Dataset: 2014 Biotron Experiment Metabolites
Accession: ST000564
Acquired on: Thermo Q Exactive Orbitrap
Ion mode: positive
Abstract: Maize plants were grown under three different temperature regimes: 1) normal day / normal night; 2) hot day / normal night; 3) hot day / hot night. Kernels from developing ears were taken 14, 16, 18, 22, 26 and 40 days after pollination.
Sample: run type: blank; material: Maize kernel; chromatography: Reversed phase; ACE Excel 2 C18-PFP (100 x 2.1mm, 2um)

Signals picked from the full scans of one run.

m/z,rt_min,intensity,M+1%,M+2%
123.5264,15.84,1.0e5,-,-
177.0773,15.84,9.3e4,-,-
91.5053,15.84,2.3e5,-,-
158.0931,15.84,1.7e5,-,-
119.5234,15.84,1.6e5,-,-
102.0559,15.84,9.4e4,-,-
144.9573,15.84,8.7e4,-,-
130.1343,15.84,1.9e6,-,-
143.9588,15.84,1.9e6,-,-
74.0973,15.84,1.5e6,6,-
112.0189,15.84,1.4e6,5,-
115.0877,15.84,1.2e6,-,-
109.0773,15.84,1.1e6,-,-
72.0817,15.84,8.0e5,-,-
145.9551,15.84,7.9e5,-,-
127.0880,15.84,7.6e5,-,-
131.0817,15.84,7.5e5,-,-
145.1706,15.84,6.6e5,-,-
115.9652,15.84,6.6e5,-,-
90.5077,15.84,6.5e5,-,-
89.0720,15.84,6.3e5,-,-
146.0926,15.84,5.9e5,-,-
140.9960,15.84,5.4e5,-,-
169.1450,15.84,5.3e5,-,-
223.9895,15.84,3.7e5,-,-
156.1504,15.84,3.0e5,-,-
90.0560,15.84,2.9e5,-,-
89.1080,15.84,2.6e5,-,-
168.1132,15.84,2.3e5,-,-
155.9862,15.84,2.3e5,-,-
173.1394,15.84,2.2e5,-,-
102.0921,15.84,2.2e5,-,-
100.0765,15.84,2.2e5,-,-
86.0973,15.84,2.0e5,-,-
219.0872,15.84,2.0e5,-,-
142.9917,15.84,1.9e5,-,-
191.9418,15.84,1.5e5,-,-
188.9797,15.84,1.3e5,-,-
116.9724,15.84,1.2e5,-,-
145.0977,15.84,1.1e5,-,-
158.9622,15.85,7.8e5,-,-
139.9880,15.85,7.3e5,-,-
101.5094,15.85,4.6e5,-,-
138.9803,15.85,3.1e5,-,-
79.0000,15.85,2.5e5,-,-
130.9667,15.85,2.4e5,-,-
161.9701,15.85,2.3e5,-,-
200.9733,15.85,1.3e5,-,-
186.9564,15.85,1.2e5,-,-
99.9703,15.85,1.1e5,-,-
163.9652,15.85,7.1e4,-,-
100.0152,15.85,3.9e5,-,-
108.5182,15.85,3.9e5,-,-
119.0146,15.85,1.9e5,-,-
96.0692,15.86,5.3e5,-,-
109.0646,15.86,2.4e5,-,-
79.0299,15.86,1.9e6,4,-
111.0798,15.86,1.7e6,-,-
188.1054,15.86,1.7e6,10,-
122.0593,15.86,1.5e6,-,-
175.0974,15.86,1.5e6,-,-
95.0608,15.86,1.5e6,-,-
111.0555,15.86,1.1e6,-,-
91.0293,15.86,1.1e6,-,-
166.1082,15.86,9.0e5,-,-
152.0819,15.86,6.8e5,-,-
100.0396,15.86,5.6e5,-,-
148.0867,15.86,5.4e5,-,-
109.0399,15.86,3.8e5,-,-
243.1354,15.86,3.5e5,-,-
118.0526,15.86,3.3e5,-,-
173.0828,15.86,3.3e5,-,-
152.1046,15.86,3.2e5,-,-
95.0498,15.86,3.1e5,-,-
71.0371,15.86,3.1e5,-,-
105.0448,15.86,2.7e5,-,-
119.0606,15.86,2.5e5,-,-
106.0527,15.86,2.3e5,-,-
115.0757,15.86,2.1e5,-,-
125.0349,15.86,1.3e5,-,-
190.1086,15.86,5.9e5,-,-
165.1141,15.86,9.6e5,-,-
153.0771,15.86,7.6e5,-,-
192.1250,15.86,6.2e5,-,-
124.0508,15.86,6.1e5,-,-
165.0773,15.86,5.7e5,-,-
98.0718,15.87,1.8e6,-,-
126.0774,15.87,1.8e6,-,-
109.0767,15.87,1.6e6,-,-
170.0792,15.87,1.4e6,-,-
72.0814,15.87,1.3e6,-,-
138.1029,15.87,1.3e6,-,-
99.0665,15.87,1.3e6,-,-
86.0970,15.87,1.2e6,-,-
139.1226,15.87,1.2e6,-,-
140.1178,15.87,1.1e6,-,-
154.1339,15.87,1.1e6,-,-
155.0932,15.87,1.1e6,12,-
142.0978,15.87,1.1e6,-,-
113.0825,15.87,1.0e6,-,-
140.0565,15.87,1.0e6,-,-
150.1019,15.87,1.0e6,-,-
115.1234,15.87,1.0e6,-,-
169.0944,15.87,9.5e5,-,-
139.0730,15.87,9.5e5,-,-
127.1229,15.87,9.4e5,-,-
142.0717,15.87,8.9e5,-,-
114.0667,15.87,8.7e5,-,-
125.1077,15.87,8.4e5,-,-
141.0881,15.87,7.7e5,-,-
146.0919,15.87,7.5e5,-,-
152.1174,15.87,7.3e5,-,-
169.1090,15.87,7.2e5,-,-
151.0730,15.87,6.9e5,-,-
102.0666,15.87,6.8e5,-,-
156.1499,15.87,6.8e5,-,-
139.0975,15.87,6.7e5,-,-
127.0976,15.87,6.6e5,-,-
141.0768,15.87,6.5e5,-,-
156.0768,15.87,6.4e5,-,-
156.0522,15.87,6.4e5,-,-
114.0773,15.87,6.3e5,-,-
140.0928,15.87,6.1e5,-,-
116.0820,15.87,6.0e5,-,-
144.1122,15.87,6.0e5,-,-
139.0616,15.87,6.0e5,-,-
124.0622,15.87,5.7e5,-,-
138.0774,15.87,5.5e5,-,-
157.1073,15.87,5.3e5,-,-
114.0302,15.87,5.0e5,-,-
168.0982,15.87,4.9e5,-,-
158.1286,15.87,4.9e5,-,-
171.1235,15.87,4.9e5,-,-
156.1130,15.87,4.8e5,-,-
137.0573,15.87,4.7e5,-,-
145.1703,15.87,4.6e5,-,-
100.0875,15.87,4.5e5,-,-
100.1122,15.87,4.3e5,-,-
98.0967,15.87,4.2e5,-,-
117.1028,15.87,3.8e5,-,-
156.0873,15.87,3.6e5,-,-
165.0887,15.87,3.6e5,-,-
141.1128,15.87,3.6e5,-,-
183.1230,15.87,3.5e5,-,-
97.0515,15.87,3.4e5,-,-
168.1122,15.87,3.3e5,-,-
73.0767,15.87,3.2e5,-,-
144.0766,15.87,3.1e5,-,-
168.0630,15.87,3.0e5,-,-
116.1068,15.87,3.0e5,-,-
115.0511,15.87,2.9e5,-,-
86.0721,15.87,2.7e5,-,-
150.0773,15.87,2.6e5,-,-
181.1436,15.87,2.5e5,-,-
170.1278,15.87,2.4e5,-,-
173.1388,15.87,2.3e5,-,-
184.0938,15.87,2.3e5,-,-
145.0973,15.87,2.2e5,-,-
139.0858,15.87,2.2e5,-,-
150.0392,15.87,2.1e5,-,-
166.1342,15.87,2.1e5,-,-
137.1067,15.87,2.0e5,-,-
181.9876,15.87,1.9e5,-,-
206.1395,15.87,1.9e5,-,-
115.0985,15.87,1.8e5,-,-
143.0923,15.87,1.8e5,-,-
89.0354,15.87,1.7e5,-,-
166.0961,15.87,1.7e5,-,-
168.1486,15.87,1.7e5,-,-
145.0839,15.87,1.6e5,-,-
157.1339,15.87,1.6e5,-,-
183.0978,15.87,1.4e5,-,-
172.0827,15.87,1.3e5,-,-
159.0513,15.87,1.3e5,-,-
193.1448,15.87,1.2e5,-,-
163.0603,15.87,1.2e5,-,-
104.0460,15.87,9.2e4,-,-
152.0677,15.87,1.1e6,-,-
171.0622,15.87,8.1e5,-,-
143.0680,15.87,6.3e5,-,-
178.0849,15.87,2.4e5,-,-
193.0955,15.87,2.3e5,-,-
137.0455,15.87,2.0e5,-,-
164.0687,15.87,1.5e5,-,-
169.0466,15.87,1.3e5,-,-
165.0518,15.87,1.2e5,-,-
157.0353,15.87,1.1e5,-,-
191.0788,15.87,1.1e5,-,-
181.0704,15.87,9.5e4,-,-
194.0916,15.87,2.6e5,-,-
155.9747,15.87,2.0e5,-,-
177.0636,15.87,1.7e5,-,-
191.9416,15.87,1.4e5,-,-
102.1282,15.88,5.0e5,-,-
116.1189,15.88,3.1e5,-,-
100.0763,15.88,2.9e5,-,-
104.0711,15.88,2.6e5,-,-
243.1361,15.89,7.9e4,-,-
97.0293,15.89,1.1e5,-,-
114.9809,15.90,1.3e5,-,-
